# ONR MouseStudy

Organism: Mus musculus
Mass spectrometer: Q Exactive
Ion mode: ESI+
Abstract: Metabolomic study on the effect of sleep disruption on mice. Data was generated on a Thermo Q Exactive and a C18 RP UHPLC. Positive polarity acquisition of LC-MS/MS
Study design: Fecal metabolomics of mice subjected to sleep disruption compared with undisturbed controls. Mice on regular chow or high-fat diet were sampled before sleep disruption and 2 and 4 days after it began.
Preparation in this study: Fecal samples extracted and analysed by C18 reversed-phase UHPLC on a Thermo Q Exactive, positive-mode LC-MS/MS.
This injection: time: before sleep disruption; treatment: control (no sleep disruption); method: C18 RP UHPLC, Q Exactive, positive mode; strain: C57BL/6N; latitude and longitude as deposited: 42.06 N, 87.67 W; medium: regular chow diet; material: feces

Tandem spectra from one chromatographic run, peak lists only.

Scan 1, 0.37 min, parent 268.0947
mz <- c(84.081, 86.097, 110.071, 126.091, 130.086, 136.062, 137.046, 140.071, 150.055, 152.057, 197.056, 268.092)
intensity <- c(16, 4, 12, 3, 8, 10, 100, 4, 4, 24, 18, 3)

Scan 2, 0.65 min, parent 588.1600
mz <- c(69.034, 70.066, 81.034, 85.029, 126.037, 132.011, 154.032, 172.043, 173.045, 188.001, 200.038, 218.051, 246.043, 247.046)
intensity <- c(7, 4, 7, 4, 9, 12, 4, 20, 8, 3, 50, 3, 100, 5)

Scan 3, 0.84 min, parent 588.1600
mz <- c(85.028, 86.097, 129.102, 132.012, 172.030, 172.043, 173.046, 174.023, 200.037, 201.041, 246.043, 247.047, 362.808, 408.098, 424.245, 492.085)
intensity <- c(4, 4, 5, 5, 3, 25, 6, 3, 33, 3, 100, 11, 3, 5, 3, 4)

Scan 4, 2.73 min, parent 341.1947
mz <- c(67.055, 69.070, 70.065, 71.049, 72.081, 81.070, 83.086, 84.081, 86.097, 91.054, 93.070, 95.086, 97.065, 105.070, 107.049, 107.086, 109.065, 110.071, 111.080, 116.071, 119.086, 121.101, 123.081, 125.096, 137.060, 139.075, 145.101, 147.117, 149.096, 151.075, 167.107, 202.108, 287.165, 305.174, 323.188, 341.194)
intensity <- c(8, 8, 14, 7, 9, 12, 6, 19, 18, 6, 7, 10, 9, 9, 7, 7, 6, 12, 6, 10, 8, 8, 9, 7, 7, 9, 7, 10, 9, 12, 8, 14, 9, 11, 8, 100)

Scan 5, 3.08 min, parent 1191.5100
mz <- c(126.022, 159.117, 199.148, 208.064, 209.132, 213.164, 223.148, 227.143, 227.178, 241.195, 319.242, 320.245, 337.252, 338.255, 462.267, 463.271, 480.278, 481.280, 498.288, 499.290)
intensity <- c(36, 6, 8, 13, 15, 7, 3, 14, 6, 4, 22, 4, 49, 9, 100, 25, 33, 6, 15, 5)

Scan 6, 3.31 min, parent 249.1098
mz <- c(55.055, 67.055, 69.070, 71.086, 79.055, 81.070, 83.086, 84.081, 93.070, 95.086, 105.070, 107.049, 107.086, 109.101, 119.086, 121.029, 121.065, 121.101, 133.101, 135.081, 135.117, 147.117, 161.096, 196.152, 203.106, 206.190, 231.138, 249.110)
intensity <- c(1, 2, 1, 1, 1, 1, 1, 2, 2, 1, 1, 1, 1, 1, 2, 1, 1, 2, 1, 1, 1, 1, 1, 2, 1, 1, 1, 100)

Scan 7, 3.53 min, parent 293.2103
mz <- c(55.055, 67.055, 69.070, 71.086, 79.054, 81.070, 83.086, 91.054, 93.070, 95.049, 95.086, 97.065, 97.101, 99.080, 105.070, 107.085, 109.101, 119.085, 121.101, 123.081, 131.085, 133.101, 135.117, 137.096, 145.101, 147.117, 149.096, 151.112, 159.117, 163.112, 173.132, 177.128, 223.133, 275.200, 276.203, 293.209)
intensity <- c(33, 37, 25, 23, 29, 60, 35, 24, 40, 68, 58, 19, 17, 22, 35, 47, 23, 41, 31, 25, 25, 36, 18, 19, 27, 29, 28, 89, 24, 35, 16, 22, 21, 83, 29, 100)

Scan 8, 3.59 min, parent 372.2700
mz <- c(67.054, 71.086, 72.045, 79.054, 81.070, 86.060, 88.076, 93.070, 95.086, 97.101, 99.080, 105.070, 107.086, 109.065, 109.101, 119.086, 121.101, 123.081, 125.096, 131.085, 133.101, 135.080, 135.117, 139.112, 145.101, 147.117, 159.117, 161.133, 173.117, 186.149, 258.169, 293.211, 294.214, 353.249, 355.264, 372.272)
intensity <- c(51, 39, 60, 42, 82, 57, 33, 66, 92, 35, 47, 43, 75, 36, 70, 52, 55, 44, 63, 42, 51, 32, 44, 66, 52, 51, 73, 37, 33, 89, 41, 100, 39, 55, 74, 39)

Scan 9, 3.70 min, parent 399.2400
mz <- c(55.055, 67.055, 69.070, 71.086, 79.054, 81.070, 83.086, 84.081, 85.029, 93.070, 95.085, 97.101, 99.081, 102.091, 104.107, 105.070, 107.085, 109.101, 111.044, 119.086, 121.101, 125.096, 133.102, 135.117, 139.112, 140.068, 145.101, 153.091, 159.117, 163.112, 189.112, 317.210, 327.195, 345.206, 363.218, 399.240)
intensity <- c(34, 53, 59, 44, 40, 86, 49, 34, 59, 60, 94, 51, 41, 58, 46, 36, 53, 61, 31, 39, 61, 91, 54, 33, 34, 100, 31, 30, 30, 34, 57, 50, 38, 47, 35, 61)

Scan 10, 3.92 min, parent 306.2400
mz <- c(55.055, 67.055, 69.070, 79.054, 81.070, 83.086, 91.054, 93.070, 95.049, 95.086, 105.070, 107.049, 107.086, 109.101, 119.086, 121.065, 121.101, 125.096, 133.101, 135.080, 135.117, 145.101, 147.117, 149.096, 151.112, 159.117, 163.112, 180.102, 215.120, 224.125, 233.131, 242.135, 271.169, 275.200, 289.179, 306.242)
intensity <- c(5, 6, 7, 5, 12, 5, 7, 11, 7, 13, 6, 4, 8, 7, 8, 5, 7, 6, 7, 4, 4, 5, 6, 4, 7, 5, 6, 5, 7, 8, 5, 4, 6, 9, 12, 100)

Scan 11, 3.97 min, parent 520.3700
mz <- c(67.055, 81.070, 93.070, 95.086, 105.070, 107.085, 109.101, 119.085, 121.101, 125.096, 131.086, 133.101, 135.117, 145.101, 147.117, 157.101, 159.117, 161.096, 161.133, 171.116, 173.133, 175.148, 177.164, 185.133, 187.148, 189.164, 193.158, 199.148, 201.163, 221.154, 229.159, 369.279, 421.310, 449.305, 467.315, 485.329)
intensity <- c(37, 71, 54, 100, 44, 76, 64, 72, 69, 44, 36, 52, 48, 66, 65, 47, 63, 33, 60, 46, 80, 92, 36, 44, 56, 34, 32, 37, 47, 55, 54, 43, 35, 36, 60, 42)

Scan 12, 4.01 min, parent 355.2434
mz <- c(67.055, 81.070, 93.070, 95.086, 99.044, 101.060, 105.070, 107.085, 109.101, 119.086, 121.101, 131.086, 133.101, 135.117, 145.101, 147.117, 149.133, 157.101, 159.117, 160.120, 161.133, 171.117, 173.133, 175.148, 181.122, 185.132, 187.148, 193.122, 199.148, 207.138, 213.164, 227.179, 241.195, 319.242, 337.253, 338.257)
intensity <- c(17, 44, 26, 35, 15, 13, 35, 35, 27, 29, 28, 27, 42, 28, 49, 49, 21, 14, 100, 12, 49, 12, 36, 19, 12, 23, 17, 18, 32, 14, 31, 16, 15, 19, 44, 13)

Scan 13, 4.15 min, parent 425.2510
mz <- c(67.055, 69.070, 71.086, 81.070, 83.086, 84.081, 85.028, 93.070, 95.086, 99.080, 105.070, 107.085, 109.101, 119.086, 121.102, 123.080, 125.096, 131.086, 133.102, 135.080, 135.117, 145.101, 147.117, 153.091, 157.101, 159.117, 161.133, 173.132, 193.122, 245.070, 277.217, 345.207, 353.249, 354.251, 371.259, 425.255)
intensity <- c(19, 14, 15, 28, 12, 12, 12, 29, 33, 15, 18, 26, 28, 17, 21, 12, 14, 13, 18, 12, 13, 17, 18, 13, 12, 20, 13, 12, 23, 17, 13, 18, 26, 13, 20, 100)

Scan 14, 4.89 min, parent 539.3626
mz <- c(55.055, 67.055, 69.070, 71.086, 79.054, 81.070, 83.086, 84.081, 91.054, 93.070, 95.086, 97.101, 99.080, 104.107, 105.070, 107.085, 109.101, 111.080, 119.085, 121.101, 123.117, 125.096, 131.085, 133.101, 135.117, 145.101, 147.117, 149.096, 151.112, 159.117, 163.112, 165.091, 277.215, 295.227, 481.231, 539.360)
intensity <- c(12, 26, 17, 21, 20, 36, 18, 12, 12, 27, 35, 15, 20, 29, 13, 25, 27, 12, 26, 19, 12, 27, 13, 19, 17, 17, 19, 16, 19, 13, 13, 29, 27, 14, 13, 100)

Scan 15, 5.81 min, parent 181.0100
mz <- c(57.935, 82.029, 98.060, 98.961, 114.956, 116.972, 122.071, 125.972, 136.087, 139.098, 139.988, 140.082, 140.996, 141.066, 148.962, 164.082, 171.978)
intensity <- c(4, 4, 4, 8, 4, 100, 3, 6, 4, 11, 88, 8, 16, 5, 6, 24, 5)

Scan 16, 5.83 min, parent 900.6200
mz <- c(91.057, 147.120, 165.074, 197.012, 198.990, 213.007, 214.986, 217.199, 229.001, 230.002, 231.215, 232.997, 240.984, 247.012, 254.962, 254.999, 256.977, 267.090, 268.979, 274.989, 281.105, 283.085, 297.098, 299.079, 307.213, 325.077, 326.079, 327.092, 411.191, 423.188, 433.298, 434.299, 493.264, 509.299, 510.295, 577.397)
intensity <- c(7, 22, 4, 7, 3, 19, 24, 5, 66, 4, 4, 4, 4, 11, 17, 13, 5, 6, 4, 4, 10, 6, 11, 4, 6, 12, 5, 5, 3, 4, 100, 26, 6, 5, 4, 4)

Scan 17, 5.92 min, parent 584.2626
mz <- c(211.087, 227.118, 271.108, 271.144, 286.131, 287.134, 299.138, 300.142, 584.263)
intensity <- c(3, 6, 4, 3, 27, 5, 100, 12, 4)

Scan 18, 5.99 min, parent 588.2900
mz <- c(273.123, 288.146, 289.151, 301.154, 302.158)
intensity <- c(8, 36, 4, 100, 13)

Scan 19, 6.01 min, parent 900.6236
mz <- c(73.047, 91.057, 105.073, 133.104, 147.120, 197.011, 213.006, 214.986, 229.001, 232.997, 240.983, 247.012, 254.962, 255.000, 256.978, 267.089, 281.104, 283.085, 297.100, 307.211, 325.077, 339.092, 409.170, 433.298, 434.303, 447.348, 509.296, 579.371, 580.378)
intensity <- c(5, 12, 4, 4, 17, 12, 15, 17, 59, 5, 9, 12, 11, 12, 10, 9, 11, 12, 4, 4, 13, 3, 4, 100, 22, 3, 5, 11, 3)

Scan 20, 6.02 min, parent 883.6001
mz <- c(97.124, 135.086, 147.120, 197.011, 213.007, 214.986, 229.001, 240.983, 247.013, 254.963, 267.088, 281.106, 313.071, 351.409, 373.044, 409.174, 433.300, 434.299, 447.347, 501.008, 502.690, 612.755, 684.557)
intensity <- c(6, 7, 11, 8, 10, 10, 55, 7, 7, 9, 9, 8, 6, 6, 6, 6, 100, 11, 7, 7, 6, 6, 6)

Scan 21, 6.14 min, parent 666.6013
mz <- c(153.003, 155.019, 171.014, 172.014, 391.306)
intensity <- c(14, 18, 100, 11, 15)

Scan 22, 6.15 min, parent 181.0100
mz <- c(57.935, 98.961, 114.956, 116.972, 125.972, 139.098, 139.988, 140.996, 148.962, 164.082, 171.978)
intensity <- c(4, 9, 4, 100, 6, 3, 83, 18, 6, 7, 5)

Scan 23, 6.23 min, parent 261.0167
mz <- c(107.060, 128.985, 152.984, 170.995, 176.000, 194.011, 195.014, 219.990, 238.001, 239.003)
intensity <- c(7, 5, 11, 22, 38, 100, 13, 3, 32, 4)

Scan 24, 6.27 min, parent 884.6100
mz <- c(91.057, 91.925, 147.120, 181.851, 197.011, 213.006, 214.986, 229.001, 230.003, 247.013, 254.963, 254.995, 267.090, 297.101, 325.077, 339.095, 433.298, 434.301, 435.295, 801.865)
intensity <- c(12, 21, 38, 7, 11, 11, 28, 61, 12, 14, 10, 7, 13, 13, 27, 7, 100, 49, 14, 10)

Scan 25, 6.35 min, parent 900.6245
mz <- c(73.047, 91.057, 147.120, 197.012, 198.990, 213.007, 214.986, 217.199, 229.001, 230.002, 230.980, 240.983, 247.012, 254.963, 255.000, 256.978, 267.090, 268.978, 270.992, 281.104, 283.086, 297.099, 307.212, 325.077, 326.079, 339.094, 409.171, 433.298, 434.301, 493.263, 579.373)
intensity <- c(3, 15, 22, 8, 4, 18, 17, 4, 55, 3, 4, 3, 9, 14, 10, 5, 12, 4, 7, 14, 8, 7, 8, 12, 4, 4, 11, 100, 31, 3, 8)

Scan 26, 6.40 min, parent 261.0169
mz <- c(107.060, 128.984, 152.000, 152.985, 170.996, 176.000, 178.988, 184.974, 194.011, 195.014, 214.984, 217.028, 219.989, 238.001, 239.004)
intensity <- c(8, 8, 4, 14, 23, 43, 4, 4, 100, 9, 4, 3, 4, 33, 4)

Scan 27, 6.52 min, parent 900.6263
mz <- c(91.057, 105.073, 147.120, 197.012, 198.990, 213.007, 214.986, 229.001, 230.001, 230.981, 232.996, 240.984, 247.012, 254.962, 254.999, 256.978, 267.090, 268.979, 270.994, 281.105, 283.084, 297.100, 299.079, 307.212, 325.078, 339.093, 409.171, 433.298, 434.299, 493.267, 509.297, 579.375)
intensity <- c(15, 7, 21, 8, 4, 14, 19, 59, 8, 3, 4, 10, 11, 11, 7, 7, 12, 4, 4, 11, 7, 4, 7, 6, 12, 4, 8, 100, 26, 6, 8, 3)

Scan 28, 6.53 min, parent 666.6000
mz <- c(115.964, 153.004, 155.019, 171.014, 172.014, 391.305, 643.587, 644.586)
intensity <- c(3, 13, 22, 100, 4, 13, 5, 5)

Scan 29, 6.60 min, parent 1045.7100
mz <- c(61.011, 73.047, 77.042, 91.057, 93.037, 101.946, 105.073, 129.110, 133.105, 147.120, 148.121, 152.960, 213.007, 214.984, 217.199, 219.786, 229.002, 231.214, 247.012, 254.960, 325.076, 405.195, 425.199, 433.297, 434.301, 435.298, 577.665, 614.525, 690.046, 711.741, 746.007)
intensity <- c(8, 12, 6, 61, 8, 6, 34, 9, 7, 100, 7, 7, 12, 7, 11, 7, 56, 7, 8, 8, 7, 8, 8, 78, 31, 7, 6, 7, 7, 7, 8)

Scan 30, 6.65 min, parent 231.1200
mz <- c(83.061, 107.060, 118.949, 119.957, 120.949, 120.965, 121.973, 123.972, 130.025, 136.960, 138.960, 147.952, 148.087, 149.072, 150.066, 165.962, 167.962, 173.030, 190.097)
intensity <- c(46, 14, 14, 7, 6, 6, 10, 6, 17, 8, 4, 5, 25, 3, 100, 22, 10, 11, 3)

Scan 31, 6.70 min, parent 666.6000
mz <- c(153.003, 155.019, 171.014, 172.013, 391.306, 582.844)
intensity <- c(20, 16, 100, 4, 15, 3)

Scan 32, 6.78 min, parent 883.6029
mz <- c(91.057, 133.104, 147.120, 156.810, 197.012, 213.007, 214.986, 217.198, 229.002, 240.983, 247.012, 254.962, 254.999, 267.088, 268.977, 281.106, 283.084, 297.100, 299.078, 325.076, 409.171, 433.299, 434.301, 493.259, 496.278, 509.296, 514.526)
intensity <- c(26, 6, 23, 6, 7, 29, 34, 8, 96, 10, 9, 10, 8, 10, 17, 10, 7, 10, 7, 10, 9, 100, 30, 7, 8, 9, 6)

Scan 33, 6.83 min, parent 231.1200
mz <- c(83.061, 104.046, 107.060, 118.949, 119.957, 120.949, 120.965, 121.972, 123.972, 130.025, 136.960, 143.981, 147.952, 148.087, 150.066, 165.962, 167.962, 173.031, 231.124)
intensity <- c(46, 3, 14, 12, 8, 5, 6, 10, 4, 14, 8, 3, 5, 24, 100, 23, 11, 10, 44)

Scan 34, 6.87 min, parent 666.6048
mz <- c(91.928, 115.964, 153.004, 155.019, 171.014, 172.014, 192.098, 316.277, 391.307, 392.307, 666.614)
intensity <- c(9, 3, 15, 27, 100, 4, 3, 4, 19, 7, 4)

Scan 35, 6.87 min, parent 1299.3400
mz <- c(73.047, 91.057, 92.056, 93.054, 149.045, 166.885, 167.055, 169.052, 225.043, 239.095, 281.055, 285.009, 286.010, 287.007, 299.060, 300.063, 301.058, 302.058, 355.071, 356.070, 357.068, 358.068, 359.028, 360.028, 361.027, 371.102, 787.135, 886.102, 1089.497, 1279.110)
intensity <- c(37, 100, 5, 7, 7, 4, 25, 6, 6, 6, 5, 19, 7, 14, 29, 9, 22, 5, 37, 23, 30, 9, 22, 15, 18, 6, 5, 5, 4, 4)

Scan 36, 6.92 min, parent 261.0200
mz <- c(152.984, 156.980, 170.995, 176.000, 177.004, 194.011, 195.015, 202.984, 217.027, 219.990, 238.001)
intensity <- c(14, 3, 21, 44, 3, 100, 11, 3, 6, 7, 35)

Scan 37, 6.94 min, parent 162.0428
mz <- c(57.935, 97.999, 110.005, 114.957, 114.980, 115.964, 116.972, 117.980, 118.015, 119.010, 119.061, 120.056, 121.016, 121.076, 122.071, 122.084, 130.021, 132.968, 132.991, 133.975, 134.986, 139.027, 140.082, 145.076, 157.986, 162.043)
intensity <- c(4, 4, 100, 15, 37, 6, 8, 6, 8, 56, 19, 7, 80, 7, 41, 8, 4, 5, 94, 7, 6, 86, 6, 4, 27, 81)

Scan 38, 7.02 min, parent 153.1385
mz <- c(78.999, 79.997, 88.004, 89.002, 90.001, 97.010, 98.007, 99.006, 100.014, 101.011, 109.015, 110.071, 111.020, 112.018, 112.051, 115.964, 116.972, 117.959, 124.087, 126.066, 127.050, 133.975, 135.055, 135.970, 138.980, 140.976, 153.139)
intensity <- c(8, 5, 100, 55, 8, 42, 21, 3, 21, 16, 3, 11, 14, 10, 6, 17, 5, 9, 4, 9, 3, 10, 3, 5, 9, 5, 64)

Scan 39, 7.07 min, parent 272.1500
mz <- c(59.036, 69.964, 85.057, 124.087, 148.087, 149.071, 190.098, 213.115, 230.140, 231.124, 231.144, 232.069, 272.150)
intensity <- c(3, 3, 3, 12, 6, 4, 11, 3, 46, 36, 5, 28, 100)

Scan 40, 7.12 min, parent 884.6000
mz <- c(56.076, 63.992, 91.057, 91.926, 129.110, 147.120, 197.011, 213.006, 214.986, 229.002, 230.002, 240.984, 254.965, 255.000, 265.877, 267.089, 281.107, 283.086, 314.809, 325.076, 339.097, 409.173, 433.298, 434.301, 509.299)
intensity <- c(6, 6, 17, 8, 7, 31, 9, 26, 30, 84, 10, 10, 11, 14, 9, 14, 13, 13, 7, 10, 11, 11, 100, 46, 10)
